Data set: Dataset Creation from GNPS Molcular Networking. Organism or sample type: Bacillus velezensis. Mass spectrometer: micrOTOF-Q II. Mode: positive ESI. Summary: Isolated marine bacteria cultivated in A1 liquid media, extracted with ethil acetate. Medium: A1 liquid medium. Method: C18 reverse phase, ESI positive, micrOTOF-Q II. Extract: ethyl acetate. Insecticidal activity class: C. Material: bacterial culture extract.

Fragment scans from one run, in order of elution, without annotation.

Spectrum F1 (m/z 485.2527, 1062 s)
m/z 91.0495: 286; 95.0800: 147; 105.0681: 435; 115.0510: 132; 117.0685: 295; 129.0675: 447; 131.0852: 168; 143.0880: 134; 155.0867: 142; 293.1536: 131; 331.2016: 206; 349.2152: 999; 350.2172: 243; 367.2258: 655

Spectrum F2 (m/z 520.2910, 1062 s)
m/z 91.0491: 127; 105.0695: 331; 117.0677: 248; 121.0975: 110; 129.0714: 211; 131.0833: 193; 270.0730: 102; 288.0853: 117; 307.1643: 135; 349.2161: 934; 350.2195: 310; 367.2235: 999; 368.2263: 126; 503.2601: 131

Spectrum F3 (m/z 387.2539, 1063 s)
m/z 91.0512: 224; 105.0688: 548; 109.1007: 110; 115.0518: 130; 117.0689: 211; 118.0768: 102; 119.0806: 112; 128.0585: 101; 129.0696: 143; 131.0846: 140; 351.2333: 116; 352.2807: 165; 368.3147: 999; 369.3110: 256

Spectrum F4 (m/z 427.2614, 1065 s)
m/z 95.0793: 112; 112.0824: 114; 120.0674: 107; 137.0573: 122; 275.1720: 100; 365.3022: 116; 385.2100: 81; 391.2932: 269; 392.2790: 86; 408.2985: 146; 409.3130: 459; 410.3210: 133; 411.3165: 229; 425.2387: 999

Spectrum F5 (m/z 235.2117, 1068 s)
m/z 91.0487: 679; 95.0811: 999; 97.0986: 556; 99.0800: 381; 101.0477: 72; 103.0605: 536; 105.0828: 309; 107.0843: 453; 109.1031: 402; 111.1184: 340; 125.1200: 134; 132.0661: 247; 233.2416: 391

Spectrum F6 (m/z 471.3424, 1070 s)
m/z 147.0762: 293; 283.1743: 999; 322.2774: 232; 324.2894: 414; 337.2649: 303; 352.2857: 489; 354.2668: 432; 365.2627: 342; 435.3132: 635; 436.3272: 364; 437.3244: 663; 451.2994: 228; 455.3632: 293; 469.3205: 610

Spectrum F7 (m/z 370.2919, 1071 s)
m/z 91.0489: 543; 95.0818: 705; 103.0515: 447; 105.0723: 497; 106.0637: 341; 107.0806: 336; 109.0926: 433; 129.0643: 764; 130.0625: 341; 315.1897: 414; 350.2127: 902; 352.2535: 999; 354.2623: 534; 368.2377: 783

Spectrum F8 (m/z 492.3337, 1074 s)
m/z 91.0500: 320; 95.0804: 186; 105.0684: 670; 115.0538: 247; 117.0684: 702; 119.0818: 304; 128.0613: 212; 129.0686: 528; 131.0851: 448; 307.1701: 178; 349.2118: 999; 350.2177: 181; 367.2255: 744; 368.2293: 210

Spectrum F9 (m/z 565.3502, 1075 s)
m/z 101.0211: 96; 102.0517: 268; 136.0741: 94; 269.2471: 151; 338.2687: 172; 339.2650: 67; 366.2654: 999; 367.2692: 208; 384.2755: 111; 385.2761: 48; 563.3456: 67

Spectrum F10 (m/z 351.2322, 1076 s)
m/z 91.0499: 280; 103.0509: 177; 105.0665: 593; 115.0518: 388; 117.0704: 163; 128.0605: 206; 129.0695: 448; 131.0825: 165; 266.1937: 104; 305.2197: 151; 307.2085: 117; 333.2156: 311; 349.1972: 176; 351.2299: 999

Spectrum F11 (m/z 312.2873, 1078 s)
m/z 93.0617: 600; 95.0915: 511; 97.0550: 544; 105.1098: 488; 106.0642: 622; 110.9867: 511; 112.0713: 611; 121.0932: 444; 268.2588: 488; 270.2556: 511; 271.1326: 455; 278.2529: 689; 296.2754: 588; 310.2180: 999

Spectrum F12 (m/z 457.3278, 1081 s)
m/z 282.2366: 395; 310.2444: 999; 311.2389: 134; 328.2461: 288; 338.2671: 98; 354.2582: 95; 382.2932: 494; 404.2576: 89; 421.3179: 159; 422.2618: 140; 423.3100: 202; 424.3382: 165; 439.3401: 171; 455.2242: 87

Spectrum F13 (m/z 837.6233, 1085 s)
m/z 120.0685: 348; 339.2574: 377; 356.2810: 815; 357.2781: 487; 374.2849: 999; 375.2927: 564; 387.2510: 380; 428.3174: 554; 429.3184: 418; 436.2925: 311; 438.2820: 528; 447.3247: 355; 464.3338: 664; 465.3404: 913

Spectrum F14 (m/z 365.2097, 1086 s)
m/z 91.0505: 999; 95.0789: 522; 103.0498: 482; 105.0672: 684; 107.0704: 300; 115.0552: 750; 129.0736: 400; 131.0788: 220; 133.1035: 265; 141.0663: 249; 279.1766: 344; 347.2036: 390; 348.2059: 217; 349.2187: 572

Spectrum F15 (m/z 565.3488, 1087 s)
m/z 102.0523: 203; 123.0430: 57; 130.0480: 67; 136.0759: 47; 293.1069: 41; 338.2664: 191; 339.2723: 60; 366.2631: 999; 367.2652: 214; 384.2746: 129

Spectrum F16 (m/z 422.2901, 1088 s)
m/z 91.0503: 371; 95.0802: 205; 105.0679: 999; 107.0760: 400; 109.0984: 313; 115.0567: 170; 117.0699: 399; 119.0804: 241; 129.0697: 303; 131.0807: 316; 133.0963: 177; 135.1164: 174; 351.2318: 650; 369.2388: 347

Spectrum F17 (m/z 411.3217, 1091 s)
m/z 112.0747: 999; 141.0804: 604; 144.0868: 604; 276.1708: 569; 278.0321: 732; 281.1697: 569; 292.1601: 639; 310.2778: 581; 329.2076: 604; 338.2749: 755; 350.2883: 593; 352.2972: 720; 392.2701: 720; 409.2376: 976

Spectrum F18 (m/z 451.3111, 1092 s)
m/z 95.0762: 18; 103.0497: 24; 108.0386: 26; 120.0787: 62; 128.0695: 20; 268.1942: 21; 363.2196: 21; 386.2874: 21; 414.3021: 93; 415.2972: 53; 432.2954: 27; 433.2936: 33; 449.2628: 19; 451.3119: 999

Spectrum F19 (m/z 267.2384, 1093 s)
m/z 91.0535: 295; 92.0579: 309; 95.0820: 282; 96.0826: 221; 98.0998: 241; 103.0614: 309; 106.0669: 255; 107.0881: 463; 109.1019: 999; 111.1251: 282; 119.0849: 255; 123.1124: 309; 147.1421: 295; 248.0954: 248

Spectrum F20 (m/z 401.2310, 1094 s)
m/z 91.0519: 316; 93.0661: 193; 95.0787: 370; 105.0673: 656; 109.0978: 265; 115.0665: 141; 117.0702: 181; 128.0583: 146; 129.0655: 133; 131.0838: 194; 135.1094: 213; 349.2773: 999; 356.1306: 182; 367.2796: 713

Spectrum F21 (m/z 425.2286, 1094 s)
m/z 91.0504: 36; 95.0718: 21; 103.0493: 25; 105.0684: 48; 107.0812: 24; 112.0769: 42; 271.1785: 22; 352.2267: 43; 367.2839: 30; 371.2481: 41; 405.2859: 29; 409.3004: 110; 423.2734: 55; 425.2325: 999

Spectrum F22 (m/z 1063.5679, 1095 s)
m/z 278.1152: 52; 365.1354: 90; 369.3080: 57; 383.3018: 58; 398.2886: 48; 402.1302: 54; 449.1733: 56; 476.1722: 59; 483.3674: 61; 484.3452: 49; 691.3473: 74; 1045.5846: 64; 1046.5431: 168; 1063.5699: 999

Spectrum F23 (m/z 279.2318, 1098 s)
m/z 95.0848: 999; 96.0892: 228; 97.0660: 241; 105.0669: 295; 107.0751: 436; 108.0700: 442; 109.0896: 972; 111.0322: 235; 120.0826: 248; 121.0997: 309; 135.1136: 342; 136.1019: 302; 261.2336: 329; 277.2476: 309

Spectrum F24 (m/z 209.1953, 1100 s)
m/z 89.0382: 360; 98.0569: 384; 103.0507: 254; 107.0889: 538; 109.0965: 396; 110.0918: 219; 115.0513: 999; 121.1045: 254; 126.0451: 307; 140.0526: 349; 155.1461: 266; 166.1217: 254; 167.0542: 319; 189.0444: 236

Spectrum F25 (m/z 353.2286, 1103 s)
m/z 91.0582: 15; 97.0574: 16; 98.9775: 24; 109.0635: 15; 113.0377: 18; 121.0584: 15; 154.0787: 15; 293.2091: 212; 295.1953: 17; 299.2242: 15; 336.2792: 15; 338.3077: 21; 351.1653: 16; 353.2267: 999

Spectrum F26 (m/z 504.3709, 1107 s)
m/z 101.0620: 46; 105.0634: 47; 107.0811: 65; 280.2165: 85; 349.2038: 56; 350.2260: 48; 356.2811: 77; 357.2659: 57; 369.3250: 45; 375.2620: 189; 471.2455: 56; 487.3239: 123; 502.2424: 51; 504.3672: 999

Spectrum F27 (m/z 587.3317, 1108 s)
m/z 93.0662: 36; 107.0475: 40; 129.0739: 33; 293.1873: 34; 297.1911: 34; 299.2612: 32; 349.2039: 47; 424.2627: 34; 461.3195: 38; 462.2775: 37; 479.2952: 59; 572.3530: 34; 585.3585: 86; 587.3302: 999

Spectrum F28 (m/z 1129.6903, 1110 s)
m/z 102.0542: 65; 130.0467: 80; 338.2712: 168; 366.2613: 378; 367.2682: 127; 384.2732: 128; 385.2747: 53; 479.3127: 103; 480.3067: 59; 547.3411: 100; 563.3409: 53; 565.3472: 999; 566.3557: 238; 587.3211: 58

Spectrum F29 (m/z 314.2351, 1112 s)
m/z 106.0409: 212; 107.0812: 227; 121.0222: 374; 122.0420: 138; 149.0194: 386; 266.1243: 391; 267.1201: 225; 277.1549: 146; 279.2273: 467; 280.2321: 134; 281.2112: 537; 284.0925: 141; 296.2629: 999; 298.2741: 255

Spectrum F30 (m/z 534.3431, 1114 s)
m/z 91.0474: 154; 95.0768: 196; 105.0737: 234; 117.0689: 363; 129.0699: 282; 131.0868: 125; 267.1489: 119; 307.1687: 151; 331.2021: 122; 349.2175: 999; 350.2165: 361; 367.2216: 674; 368.2260: 205; 385.2398: 263

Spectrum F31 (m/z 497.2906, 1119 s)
m/z 91.0501: 27; 115.0566: 13; 119.0845: 24; 130.0393: 20; 263.1863: 17; 295.1582: 13; 303.2330: 13; 320.2080: 14; 322.2682: 19; 326.2070: 15; 334.2735: 14; 463.2533: 13; 495.3148: 38; 497.2865: 999

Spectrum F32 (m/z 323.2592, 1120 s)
m/z 93.0663: 526; 107.0920: 612; 108.0391: 451; 129.0685: 494; 130.0341: 387; 145.0965: 473; 261.0722: 387; 276.2239: 849; 284.1351: 387; 285.0158: 376; 289.2064: 537; 291.1852: 387; 304.1784: 440; 321.2063: 999

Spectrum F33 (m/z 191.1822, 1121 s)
m/z 91.0480: 682; 93.0624: 281; 104.0436: 150; 105.0706: 305; 107.0810: 999; 108.0821: 251; 109.1279: 317; 119.0715: 203; 120.0387: 191; 121.1002: 251; 123.1241: 299; 129.0644: 203; 135.1093: 66; 136.1196: 269

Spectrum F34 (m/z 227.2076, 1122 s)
m/z 91.0489: 243; 92.0578: 97; 93.0669: 270; 95.0803: 422; 97.0690: 472; 107.0859: 744; 108.0890: 128; 109.0982: 999; 110.1026: 106; 111.1049: 415; 113.0895: 94; 121.0993: 623; 125.0901: 113; 135.1186: 335

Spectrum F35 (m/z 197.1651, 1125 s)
m/z 91.0484: 416; 95.0080: 68; 95.0841: 999; 97.0939: 490; 100.8729: 105; 106.0745: 379; 109.0955: 794; 123.1191: 465; 127.0426: 261; 169.1578: 267

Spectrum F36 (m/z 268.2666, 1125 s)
m/z 91.0549: 999; 95.0764: 538; 101.0528: 584; 103.0508: 384; 107.0478: 523; 107.1015: 769; 111.1032: 461; 115.0458: 507; 120.0536: 630; 122.9081: 261; 214.2055: 200; 222.1327: 77; 265.1441: 646; 266.1112: 584

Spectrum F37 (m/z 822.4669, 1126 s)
m/z 120.0627: 224; 349.2161: 169; 356.2815: 176; 367.2343: 172; 385.2309: 999; 386.2379: 258; 420.2654: 224; 421.2682: 164; 423.2726: 491; 424.2754: 219; 425.2291: 765; 450.3192: 191; 451.3131: 215; 452.3190: 299

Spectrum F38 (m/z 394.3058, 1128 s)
m/z 93.0385: 157; 95.0570: 103; 108.0530: 48; 110.0687: 617; 111.0508: 55; 132.1017: 68; 317.1487: 52; 350.2843: 74; 352.2301: 47; 359.2349: 41; 366.1774: 51; 376.2726: 44; 378.2593: 132; 394.3016: 999

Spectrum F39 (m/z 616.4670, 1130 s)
m/z 117.0927: 249; 291.2183: 285; 309.2201: 183; 349.2438: 208; 353.2144: 150; 367.2574: 174; 369.1935: 205; 379.2744: 142; 407.3119: 245; 497.2791: 142; 581.4011: 289; 599.4359: 999; 600.3408: 143; 614.3096: 168

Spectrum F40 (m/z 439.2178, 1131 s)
m/z 91.0526: 281; 105.0676: 371; 107.0814: 275; 110.0786: 251; 121.0919: 285; 283.1659: 196; 319.2007: 206; 324.0780: 233; 367.2412: 371; 384.2289: 203; 405.3204: 999; 406.3019: 374; 407.2059: 247; 437.2837: 299

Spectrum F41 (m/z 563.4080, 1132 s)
m/z 102.0525: 400; 119.0851: 127; 130.0477: 134; 320.2187: 166; 338.2664: 271; 366.2622: 999; 367.2770: 127; 380.2350: 192; 384.2623: 178; 396.2999: 217; 397.2845: 152; 414.2968: 150; 527.3811: 174; 545.3845: 163

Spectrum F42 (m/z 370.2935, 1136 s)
m/z 91.0483: 55; 95.0792: 72; 102.0530: 328; 105.0688: 86; 120.0664: 445; 268.2554: 68; 271.2328: 60; 308.2556: 63; 326.2700: 56; 332.2903: 56; 336.2776: 146; 352.2870: 97; 354.2693: 999; 355.2660: 105

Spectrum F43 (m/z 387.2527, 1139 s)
m/z 91.0500: 245; 95.0767: 104; 102.0524: 611; 105.0673: 589; 107.0798: 219; 109.0946: 108; 117.0654: 162; 120.0640: 999; 128.0575: 106; 131.0862: 121; 351.2253: 105; 352.2801: 302; 353.2834: 115; 370.2903: 427

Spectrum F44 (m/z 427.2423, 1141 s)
m/z 285.2504: 43; 425.2266: 999; 427.2421: 574

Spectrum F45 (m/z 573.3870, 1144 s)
m/z 95.0761: 548; 120.0843: 655; 266.0242: 505; 299.1950: 559; 309.1811: 806; 352.2872: 752; 371.2108: 526; 386.2374: 634; 441.2770: 999; 483.2883: 548; 537.2601: 645; 556.3602: 784; 564.3552: 838; 571.4488: 505

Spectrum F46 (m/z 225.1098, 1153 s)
m/z 93.0796: 82; 105.0729: 80; 107.0776: 173; 109.0945: 140; 114.0422: 98; 115.0512: 999; 116.0555: 128; 140.0457: 210; 141.0616: 75; 154.0670: 151; 168.0877: 98; 169.0678: 118; 205.1126: 93; 206.0589: 118

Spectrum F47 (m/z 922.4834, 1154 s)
m/z 367.2126: 302; 385.2245: 563; 403.2571: 471; 425.2267: 799; 446.3246: 743; 463.3170: 625; 464.3246: 871; 465.3249: 374; 471.2672: 374; 481.3312: 415; 495.3293: 999; 520.1907: 410; 522.2437: 400; 555.3593: 405

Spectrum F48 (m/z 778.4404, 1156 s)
m/z 95.0816: 156; 107.0845: 136; 109.0913: 119; 325.2181: 166; 327.2274: 125; 390.2484: 108; 425.2287: 169; 445.3051: 226; 446.3083: 317; 463.3144: 999; 464.3272: 418; 481.3259: 626; 482.3417: 119; 778.4503: 155

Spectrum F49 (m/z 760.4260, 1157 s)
m/z 105.0690: 381; 107.0857: 240; 109.1009: 157; 311.1941: 151; 325.2151: 125; 339.2336: 495; 367.2268: 167; 388.2666: 187; 389.2736: 123; 429.2547: 172; 445.3094: 999; 446.3067: 373; 463.3192: 886; 464.3171: 465

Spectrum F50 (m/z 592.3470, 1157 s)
m/z 91.0463: 175; 93.0687: 105; 105.0651: 290; 107.0466: 131; 107.1099: 128; 110.0628: 102; 117.0637: 144; 265.1835: 134; 307.1759: 104; 349.2165: 999; 350.2178: 224; 367.2228: 783; 368.2359: 150; 394.2914: 360

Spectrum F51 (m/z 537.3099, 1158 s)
m/z 102.0532: 397; 119.0500: 57; 123.0422: 70; 136.0731: 66; 293.1106: 132; 311.2209: 61; 328.2461: 923; 329.2487: 169; 338.2278: 79; 356.2405: 999; 357.2438: 196; 367.2169: 43; 535.3041: 72

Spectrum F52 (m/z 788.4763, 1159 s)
m/z 102.0508: 155; 120.0655: 319; 328.2467: 748; 329.2552: 69; 370.3022: 68; 387.2969: 55; 388.2691: 999; 389.2718: 136; 390.2746: 89; 400.2683: 63; 425.2336: 63; 603.5728: 45; 771.4477: 45; 788.4655: 140

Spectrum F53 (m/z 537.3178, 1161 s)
m/z 102.0523: 527; 119.0499: 41; 123.0423: 74; 136.0768: 83; 293.1111: 81; 328.2468: 847; 329.2490: 132; 338.2279: 80; 356.2416: 999; 357.2442: 163

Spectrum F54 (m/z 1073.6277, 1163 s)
m/z 102.0525: 77; 328.2456: 189; 356.2401: 490; 357.2411: 71; 537.3141: 999; 538.3203: 310; 539.3116: 79

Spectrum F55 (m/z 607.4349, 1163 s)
m/z 321.2502: 110; 339.2599: 334; 412.3210: 118; 440.3112: 999; 441.3287: 230; 458.3239: 787; 459.3172: 341; 460.3267: 130; 476.3312: 225; 477.3399: 133; 571.4036: 366; 572.3817: 100; 589.4130: 508; 590.4139: 179

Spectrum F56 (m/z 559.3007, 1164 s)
m/z 93.0686: 45; 105.0659: 126; 106.0708: 43; 117.0661: 52; 257.1670: 31; 296.1847: 44; 378.2258: 31; 380.2537: 32; 396.2357: 68; 400.2051: 31; 526.3239: 30; 556.2966: 35; 557.2938: 68; 559.3005: 999

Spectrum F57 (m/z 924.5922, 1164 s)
m/z 328.2424: 395; 356.2399: 405; 357.2424: 513; 388.2655: 206; 389.2839: 263; 425.2263: 246; 481.2997: 246; 511.2264: 415; 523.2651: 338; 525.2682: 206; 537.3221: 297; 538.3110: 648; 539.3038: 999; 640.3179: 226

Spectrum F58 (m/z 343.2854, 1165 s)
m/z 95.0826: 52; 108.0904: 48; 111.1200: 54; 251.2049: 45; 269.1948: 62; 296.2541: 59; 308.2935: 183; 309.2834: 109; 324.2509: 74; 326.3046: 999; 327.3047: 182

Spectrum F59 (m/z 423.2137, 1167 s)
m/z 91.0495: 17; 105.0702: 23; 107.0470: 20; 129.0593: 17; 143.0828: 15; 309.2156: 15; 351.2387: 28; 368.2266: 20; 369.2422: 51; 370.2380: 15; 387.2465: 34; 407.2946: 23; 421.1964: 17; 423.2180: 999

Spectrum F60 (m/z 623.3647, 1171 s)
m/z 97.0274: 134; 105.0663: 71; 299.2546: 999; 300.2595: 257; 327.2509: 137; 341.2690: 108; 382.2513: 193; 383.2614: 66; 425.2858: 92; 426.2817: 72; 442.2771: 146; 443.2934: 329; 621.3934: 80; 623.3590: 789

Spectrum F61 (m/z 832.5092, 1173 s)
m/z 105.0651: 365; 349.2300: 184; 378.2410: 147; 383.2250: 280; 385.2207: 195; 409.2614: 149; 415.2061: 193; 416.2134: 188; 419.2600: 329; 432.2030: 149; 436.2773: 234; 448.2542: 191; 816.4842: 207; 832.5016: 999

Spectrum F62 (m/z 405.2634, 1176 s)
m/z 91.0537: 204; 105.0642: 999; 107.0864: 344; 110.0655: 302; 119.0832: 297; 121.0926: 300; 133.0962: 128; 270.0743: 135; 273.0446: 125; 275.1946: 201; 313.1696: 125; 369.2442: 309; 371.2691: 135; 373.2606: 221

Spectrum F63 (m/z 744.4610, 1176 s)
m/z 102.0453: 152; 103.0522: 162; 105.0708: 999; 121.0600: 191; 309.1982: 152; 352.2841: 148; 370.2900: 709; 371.2842: 185; 372.2657: 146; 388.3116: 210; 463.3204: 197; 727.4304: 900; 728.4250: 626; 729.4155: 171

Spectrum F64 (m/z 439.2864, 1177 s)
m/z 105.0690: 69; 299.2561: 999; 300.2583: 262

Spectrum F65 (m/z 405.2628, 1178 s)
m/z 91.0484: 820; 105.0717: 718; 107.0844: 999; 108.0864: 391; 115.0487: 494; 116.0614: 650; 130.0813: 327; 135.1185: 528; 268.1833: 353; 270.0690: 516; 288.0892: 368; 333.2280: 342; 369.2356: 991; 373.2817: 505

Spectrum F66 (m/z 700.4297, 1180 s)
m/z 105.0697: 246; 106.0732: 61; 121.0644: 69; 269.1468: 65; 299.2517: 114; 382.2740: 57; 445.2540: 65; 579.3318: 61; 681.4220: 58; 683.3893: 354; 684.3960: 139; 685.4222: 70; 698.3754: 162; 700.4210: 999

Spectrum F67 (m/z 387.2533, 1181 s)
m/z 91.0493: 246; 93.0679: 160; 95.0814: 185; 102.0564: 640; 105.0703: 274; 117.0717: 186; 120.0621: 999; 131.0833: 118; 310.2391: 156; 328.2515: 351; 329.2487: 140; 352.2794: 181; 367.2317: 123; 370.2923: 681

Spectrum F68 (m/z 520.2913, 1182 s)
m/z 103.0496: 109; 105.0675: 553; 107.0811: 182; 109.0980: 180; 117.0669: 368; 129.0681: 230; 133.0913: 109; 288.0837: 105; 321.2185: 128; 349.2143: 587; 350.2140: 154; 367.2267: 999; 368.2271: 210; 385.2409: 111

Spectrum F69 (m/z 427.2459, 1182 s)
m/z 91.0467: 21; 93.0637: 11; 105.0710: 24; 265.1891: 10; 317.1801: 13; 320.2725: 18; 349.2120: 20; 367.2103: 14; 373.2530: 14; 392.3209: 15; 410.3359: 14; 411.3235: 11; 425.2289: 198; 427.2432: 999

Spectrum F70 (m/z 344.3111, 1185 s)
m/z 308.2942: 289; 309.2881: 166; 326.3048: 999; 327.3063: 295; 328.3105: 50

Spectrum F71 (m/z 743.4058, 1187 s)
m/z 105.0669: 241; 107.0833: 242; 119.0888: 190; 325.2093: 341; 339.2285: 373; 367.2195: 193; 370.2995: 218; 384.2664: 273; 427.2966: 208; 445.3068: 999; 446.3066: 450; 463.3204: 979; 464.3187: 349; 481.3289: 217

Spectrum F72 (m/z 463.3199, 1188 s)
m/z 91.0534: 254; 93.0674: 263; 95.0773: 203; 105.0685: 608; 107.0845: 224; 115.0551: 256; 117.0678: 417; 119.0861: 315; 128.0585: 206; 129.0677: 407; 331.2041: 240; 349.2121: 999; 350.2209: 276; 367.2226: 629

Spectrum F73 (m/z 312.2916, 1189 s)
m/z 96.0417: 230; 96.0920: 230; 105.0732: 417; 107.0779: 218; 109.1121: 190; 131.0852: 142; 132.0919: 210; 160.1052: 158; 268.2538: 409; 275.2057: 162; 277.2168: 279; 294.2715: 999; 295.2815: 445; 312.2897: 599

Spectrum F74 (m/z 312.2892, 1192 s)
m/z 91.0503: 111; 95.0791: 405; 107.0887: 266; 131.0717: 250; 146.0548: 244; 267.2227: 211; 277.2126: 200; 279.1863: 194; 293.2187: 261; 294.3053: 133; 295.2457: 272; 295.3309: 272; 296.2885: 194; 312.2856: 999

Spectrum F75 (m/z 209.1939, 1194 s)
m/z 95.0803: 308; 97.0952: 623; 98.0647: 406; 104.0665: 346; 107.0822: 999; 109.0532: 533; 114.0929: 360; 115.0522: 819; 116.0918: 390; 123.1249: 308; 125.0986: 526; 135.1250: 346; 152.1503: 376; 167.0488: 346

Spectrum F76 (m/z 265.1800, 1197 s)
m/z 94.0605: 612; 107.0441: 999; 135.1165: 958

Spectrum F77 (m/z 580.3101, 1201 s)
m/z 97.0209: 205; 101.0206: 684; 119.0302: 235; 130.0702: 108; 263.0741: 165; 283.2465: 137; 301.1835: 109; 349.2177: 143; 414.2968: 469; 445.3489: 103; 485.2939: 999; 486.3040: 157; 545.2769: 162; 563.3576: 130

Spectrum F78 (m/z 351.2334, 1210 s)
m/z 95.0189: 477; 95.0661: 754; 106.0665: 861; 111.1044: 999; 115.0695: 569; 119.0528: 692; 128.0559: 769; 228.8606: 277; 305.2408: 692; 308.2574: 307; 317.2451: 553; 332.1823: 307; 333.2919: 754; 349.1269: 584

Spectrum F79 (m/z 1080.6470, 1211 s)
m/z 299.2591: 328; 300.2638: 47; 379.2228: 42; 422.2621: 80; 440.2755: 999; 441.2757: 206; 663.3569: 49

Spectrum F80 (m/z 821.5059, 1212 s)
m/z 339.2293: 291; 367.2354: 274; 387.2455: 279; 423.2072: 335; 433.2832: 269; 434.2960: 416; 440.2649: 984; 464.2504: 260; 505.2663: 680; 506.2611: 299; 636.3669: 299; 637.3666: 257; 749.4323: 389; 821.5076: 999

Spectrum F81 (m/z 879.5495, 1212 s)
m/z 299.2558: 356; 300.2558: 156; 364.2635: 100; 369.2040: 107; 423.2888: 88; 440.2670: 772; 441.2788: 999; 442.2760: 325; 477.3554: 139; 530.7733: 86; 551.3353: 94; 565.3643: 94; 746.3272: 149; 863.5352: 100

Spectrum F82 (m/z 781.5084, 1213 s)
m/z 299.2488: 603; 301.0446: 396; 301.1429: 272; 372.2557: 295; 381.2351: 318; 425.2984: 281; 426.2200: 309; 439.2299: 470; 440.2790: 999; 441.2663: 626; 461.2890: 267; 485.1555: 272; 497.3061: 318; 505.3450: 424

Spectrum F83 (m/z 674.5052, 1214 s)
m/z 291.2152: 871; 349.2532: 647; 367.2262: 265; 397.3039: 372; 407.2899: 417; 415.3226: 269; 416.3149: 310; 425.3045: 296; 427.2448: 258; 462.2432: 434; 575.3494: 382; 642.3407: 241; 657.4799: 999; 672.3706: 293

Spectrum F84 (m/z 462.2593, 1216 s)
m/z 95.0795: 149; 105.0704: 330; 111.0419: 128; 267.1240: 152; 310.2704: 125; 325.2218: 145; 335.2323: 116; 349.2175: 163; 354.2582: 164; 367.2191: 152; 419.2161: 999; 420.2332: 172; 421.2153: 133; 460.3170: 252

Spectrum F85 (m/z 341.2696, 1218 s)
m/z 91.0526: 159; 107.0877: 156; 126.0263: 168; 132.0642: 159; 263.2043: 151; 284.2561: 226; 296.2751: 469; 306.1506: 168; 308.3038: 206; 323.2192: 153; 324.2025: 999; 325.2846: 258; 326.2972: 391; 339.2547: 689

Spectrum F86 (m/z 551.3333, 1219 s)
m/z 102.0526: 362; 136.0742: 87; 293.1154: 99; 324.2552: 50; 342.2614: 714; 343.2679: 138; 352.2475: 73; 370.2580: 999; 371.2543: 222

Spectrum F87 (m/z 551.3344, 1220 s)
m/z 102.0530: 459; 119.0534: 42; 136.0734: 99; 293.1089: 75; 325.2377: 63; 342.2616: 873; 343.2675: 168; 352.2433: 77; 370.2578: 999; 371.2591: 200

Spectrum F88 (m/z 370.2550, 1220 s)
m/z 97.0560: 408; 100.9946: 366; 102.0496: 999; 105.0701: 936; 107.0739: 563; 117.0710: 338; 119.0803: 345; 129.0725: 373; 306.2820: 394; 332.2739: 373; 350.2100: 703; 352.2631: 731; 353.2909: 640; 354.3005: 373

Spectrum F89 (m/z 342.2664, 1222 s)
m/z 95.0747: 56; 107.0822: 95; 121.0949: 49; 284.2573: 115; 296.2934: 49; 308.2941: 305; 309.2996: 79; 324.2455: 49; 326.3038: 999

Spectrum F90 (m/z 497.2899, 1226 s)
m/z 105.0696: 60; 106.0642: 24; 107.0944: 33; 279.1645: 31; 299.2434: 39; 339.2657: 28; 380.2793: 28; 414.3093: 68; 415.3109: 28; 425.3012: 78; 443.3123: 30; 461.3131: 26; 495.2751: 58; 497.2849: 999

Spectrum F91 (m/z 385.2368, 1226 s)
m/z 91.0502: 268; 95.0800: 199; 102.0487: 159; 105.0703: 269; 107.0488: 136; 120.0677: 175; 128.0596: 140; 129.0716: 129; 322.2893: 153; 367.2342: 252; 368.2718: 999; 369.2767: 251; 370.2796: 121; 383.2830: 349
